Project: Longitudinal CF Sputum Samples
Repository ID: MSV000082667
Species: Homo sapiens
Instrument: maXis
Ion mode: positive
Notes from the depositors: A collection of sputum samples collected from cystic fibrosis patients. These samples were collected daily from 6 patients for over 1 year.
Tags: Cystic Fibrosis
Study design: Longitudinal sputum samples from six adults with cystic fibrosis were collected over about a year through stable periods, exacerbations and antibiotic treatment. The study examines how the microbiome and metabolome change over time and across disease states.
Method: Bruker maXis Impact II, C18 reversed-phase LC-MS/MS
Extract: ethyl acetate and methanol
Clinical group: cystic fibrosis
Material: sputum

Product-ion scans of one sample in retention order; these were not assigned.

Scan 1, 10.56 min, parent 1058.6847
Product m/z: 137.0556 146.9804 184.0722 264.2692 265.2538 272.2600 282.2802 283.2870 300.2894 318.3052 536.5103 537.5098 554.5126 555.5215 572.5259 573.5242 574.4941 574.5278 697.4761 727.5696 734.5711 756.5492 757.5541
Abundance: 6 6 9 9 7 9 44 10 18 5 25 9 88 36 100 39 6 11 12 5 6 14 5

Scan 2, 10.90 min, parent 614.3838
Product m/z: 96.0402 123.0391 123.1144 126.0516 138.0525 144.0625 168.0664 181.0802 186.0731 193.0810 195.0990 197.0783 204.0912 221.1160 239.0886 249.1433 252.2691 253.1010 255.1224 264.2694 265.2714 282.2770 295.1176 311.1438 313.1645 325.1659 329.1548 520.5115
Abundance: 5 24 5 16 71 8 24 7 9 9 6 7 7 8 5 5 10 6 9 100 23 10 6 5 6 5 6 6

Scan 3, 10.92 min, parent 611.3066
Product m/z: 121.0613 123.0378 123.0791 126.0497 138.0519 144.0610 168.0626 179.0688 181.0846 193.0847 195.0979 204.0872 209.0788 237.1112 251.1290 252.2724 253.1017 255.1258 264.2682 265.2726 282.2786 293.1385 295.1545 309.1364 313.1634 341.1546 349.2017 520.5252
Abundance: 11 12 8 10 77 10 23 8 11 12 8 12 16 10 11 11 8 8 100 13 19 10 14 9 9 9 9 12

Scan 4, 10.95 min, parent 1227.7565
Product m/z: 138.0524 168.0640 169.0651 184.0722 186.0750 204.0860 205.0905 264.2684 282.2765 366.1402 367.1429 368.1447 502.5030 520.5103 521.5140 682.5604 756.5570
Abundance: 45 79 7 30 12 42 5 22 4 100 19 5 7 22 7 4 6

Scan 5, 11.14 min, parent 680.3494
Product m/z: 223.0520 271.2061 279.1149 335.1789 453.1248 509.1868 510.1888 565.2489 621.3122 643.2943 644.2972
Abundance: 7 5 10 4 8 22 6 6 5 100 21

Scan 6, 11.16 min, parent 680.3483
Product m/z: 184.0710 223.0514 271.2057 279.1143 453.1230 509.1872 510.1902 565.2522 643.2935 644.2975
Abundance: 6 10 4 5 7 19 5 8 100 20

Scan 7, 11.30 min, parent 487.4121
Product m/z: 123.0408 137.0526 181.0816 183.0745 485.3938 487.4122
Abundance: 8 7 5 4 15 100

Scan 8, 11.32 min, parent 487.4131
Product m/z: 109.0960 121.0991 123.0382 139.0682 151.1450 165.0875 181.0810 193.0827 209.0783 255.1239 295.1481 431.2786 485.3976 487.4144
Abundance: 4 6 8 4 4 4 4 4 9 5 5 4 14 100

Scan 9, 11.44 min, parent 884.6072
Product m/z: 123.0394 137.0518 181.0860 184.0719 193.0848 195.0975 209.0769 253.1051 255.1250 281.1350 293.1395 305.9772 311.1455 325.1637 347.0985 355.1757 365.1106 369.1957 415.1962 439.2215 443.2365 453.1993 455.2275 722.5601 884.6064
Abundance: 1 1 1 1 1 1 2 1 1 1 1 1 1 1 1 1 1 1 1 1 1 1 1 1 100

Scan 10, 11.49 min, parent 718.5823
Product m/z: 97.0954 137.0553 181.0818 184.0712 209.0784 237.1092 252.2711 255.1228 256.2667 264.2673 265.2490 267.1214 282.2790 300.2888 318.2973 329.1561 361.2717 369.1907 399.1990 520.5096 538.5229 539.5259 556.5289 575.5080 577.5170 578.5215 715.5419 716.5570
Abundance: 6 8 8 100 7 10 6 10 11 25 8 7 35 32 17 9 9 9 7 12 71 28 17 10 13 7 6 7

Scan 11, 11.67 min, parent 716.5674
Product m/z: 123.0392 184.0719 252.2690 253.2736 264.2682 265.2719 272.2555 282.2788 283.2810 506.4932 518.4953 536.5045
Abundance: 7 33 18 5 100 18 4 16 5 7 13 8

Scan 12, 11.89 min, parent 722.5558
Product m/z: 123.0386 137.0527 181.0845 184.0716 185.0740 195.0994 221.1129 237.1125 255.1230 267.1197 279.2711 281.1379 305.1355 311.1450 329.1555 351.1778 361.2767 363.1757 369.1854 379.1710 722.5536
Abundance: 8 6 4 59 4 2 3 2 5 3 3 2 2 3 4 2 14 3 4 3 100

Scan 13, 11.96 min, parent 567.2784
Product m/z: 109.0945 121.0590 123.0382 123.0799 124.0418 137.0560 179.0662 179.1031 181.0807 193.0837 197.0766 209.0757 223.0966 265.1060 267.1183 279.1218 281.2993 282.2793 283.2879 293.1413 295.1613 299.3104 309.1332 309.1734 310.3107 311.3143 323.1489 327.3383
Abundance: 6 7 24 6 6 11 9 8 19 9 10 11 7 7 8 9 9 100 16 7 6 13 8 7 80 21 11 12

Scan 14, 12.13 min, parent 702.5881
Product m/z: 121.0570 123.0391 137.0538 181.0824 184.0715 209.0779 223.0945 251.0904 253.1038 255.1219 266.2822 269.1383 284.2954 285.2955 313.1653 329.1591 337.2747 341.1571 369.1983 381.1862 383.1688 383.2026 385.1841 387.2002 397.1865 522.5250 523.5319 699.5518
Abundance: 10 29 19 22 100 19 8 9 10 10 12 9 24 8 7 15 12 7 9 8 8 8 16 9 8 37 15 11

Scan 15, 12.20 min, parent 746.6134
Product m/z: 123.0380 137.0576 153.0482 179.0663 181.0815 183.0639 184.0713 197.0768 207.0994 209.0760 251.1255 253.1077 255.1177 264.2699 267.1205 269.1349 282.2792 284.2891 295.1500 300.2907 325.1629 329.1577 387.2008 387.2577 427.2350 566.5468 567.5621 603.5403
Abundance: 42 14 11 12 13 14 100 26 9 29 13 15 33 14 12 19 15 11 13 20 10 14 18 11 12 21 11 14

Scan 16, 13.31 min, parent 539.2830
Product m/z: 123.0390 137.0547 163.0711 181.0827 193.0830 195.0985 197.0776 209.0791 221.1156 223.0959 237.1118 239.1268 251.1309 256.2630 257.2647 266.2840 267.1198 277.1420 279.1220 284.2967 293.1387 295.1495 302.3076 309.1664 335.1900 522.5272 523.5330 537.2737
Abundance: 48 13 10 31 23 15 10 11 10 10 15 9 9 56 11 50 9 11 12 100 14 10 22 13 10 83 28 11

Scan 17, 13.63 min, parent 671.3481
Product m/z: 121.0584 123.0384 124.0427 137.0547 165.0495 179.0650 181.0818 183.0619 193.0827 195.0968 197.0775 209.0769 221.1140 223.0921 235.1281 237.1092 251.1251 253.1051 255.1212 267.1204 307.1541 309.1289 311.1488 313.1622 325.1641 329.1584 369.1869 669.5706
Abundance: 25 100 13 47 16 22 52 28 35 25 29 30 17 25 16 29 19 16 45 20 13 13 15 21 14 19 17 15

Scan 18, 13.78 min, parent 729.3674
Product m/z: 123.0390 137.0553 177.0876 181.0830 184.0700 195.0990 197.0782 209.0777 211.0890 221.1144 223.0936 237.1073 253.1075 255.1159 267.1202 295.1544 327.1458 329.1578 365.1952 379.1770 385.1864 685.4368 686.4434 687.4465 727.6233
Abundance: 14 12 5 8 13 4 6 8 5 6 8 7 4 6 5 5 5 5 4 4 4 100 52 14 8

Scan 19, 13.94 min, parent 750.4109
Product m/z: 123.0390 137.0550 184.0722 197.0739 209.0771 221.1174 223.0951 255.1230 329.1550 385.1851 443.2260 693.3538 709.3828 710.3856 711.3807 712.3831
Abundance: 15 5 7 5 7 4 7 10 4 7 4 5 100 41 53 17
